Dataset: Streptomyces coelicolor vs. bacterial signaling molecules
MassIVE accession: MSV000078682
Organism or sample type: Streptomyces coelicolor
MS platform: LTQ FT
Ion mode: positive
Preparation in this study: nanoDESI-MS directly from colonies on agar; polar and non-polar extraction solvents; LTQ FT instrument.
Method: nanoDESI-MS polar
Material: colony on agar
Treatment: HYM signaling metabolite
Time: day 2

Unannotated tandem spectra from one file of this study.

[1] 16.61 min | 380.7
Small, <20%: 371.4 370.3 336.1 266.1 195.1 267.0 345.0 264.2 321.1 191.1 364.2 283.2 249.1 282.2 351.3 289.2 320.1 253.2 349.1 372.3 233.1 252.2 333.4. Large, >20%: 290.0 362.1 363.1 290.9.

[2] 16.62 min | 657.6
Small, <20%: 640.3 596.4 449.2 336.2 538.2 614.3 638.2. Large, >20%: 556.2 639.2 595.4 613.3 557.2.

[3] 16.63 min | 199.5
Small, <20%: 104.9 153.0 108.9 125.0 156.0 170.9 129.0. Large, >20%: 190.9 181.0 183.0 169.9 182.0 154.9.

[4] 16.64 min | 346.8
Large, >20%: 203.0 329.1 328.1.

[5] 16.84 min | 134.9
Small, <20%: 105.9 124.9 116.9 125.4. Large, >20%: 85.9 87.8 115.9 86.9 106.9.

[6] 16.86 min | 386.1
Small, <20%: 341.1 369.2 286.1 287.1 203.9 325.0 250.1 215.1 295.1 270.1 340.2 268.1 239.0 265.1 377.3 136.0 339.1 175.0 326.0 158.1 254.1 342.2 357.2 231.2 253.1 273.1 323.0 296.1 257.1. Large, >20%: 367.1 368.1 376.4 204.9 249.0 375.7 202.9.

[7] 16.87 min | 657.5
Small, <20%: 557.3 640.2 596.4 638.2 449.2 336.2 538.3. Large, >20%: 556.3 639.2 595.3 613.2.

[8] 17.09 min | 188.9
Small, <20%: 170.9 143.9 123.8 169.9 142.0 146.9 143.0 128.9 171.9. Large, >20%: 145.9.

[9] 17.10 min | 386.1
Small, <20%: 369.1 341.1 376.8 215.2 287.2 325.0 204.0 286.1 250.1 349.2 175.1 268.1 342.2 136.0 294.8 270.1 340.2 253.0 187.1 355.0 239.1 323.3 254.1 339.1 271.1 229.1 377.5 272.1 324.2 230.1. Large, >20%: 367.1 368.1 205.0 249.1 203.0 376.0.

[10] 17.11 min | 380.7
Small, <20%: 364.1 336.2 371.4 283.2 282.0 156.0 195.1 291.2 334.2 260.9 267.2 320.4 351.1 266.1 337.0 317.2 333.4 344.3 345.3 307.2 372.2. Large, >20%: 289.9 362.1 363.1 290.7.

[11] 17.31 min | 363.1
Small, <20%: 318.1 332.2 353.0 353.7 319.1 263.1 354.2 215.1 233.1 229.0 156.0 247.1 317.1 300.3 316.1 197.1 326.3 230.0 245.9 281.1 265.1 245.0 232.0 273.0 272.0 302.9 333.2 320.3 354.8 275.1 236.0. Large, >20%: 344.1 345.1 249.1 231.0 346.1.

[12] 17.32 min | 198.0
Small, <20%: 154.9 123.0 71.8 167.9 163.0 153.0 151.0 69.8 80.9 141.0 112.9 94.9 84.8 123.9 137.1. Large, >20%: 169.0 180.0 180.9 154.0 151.9 137.9 170.0 178.9.
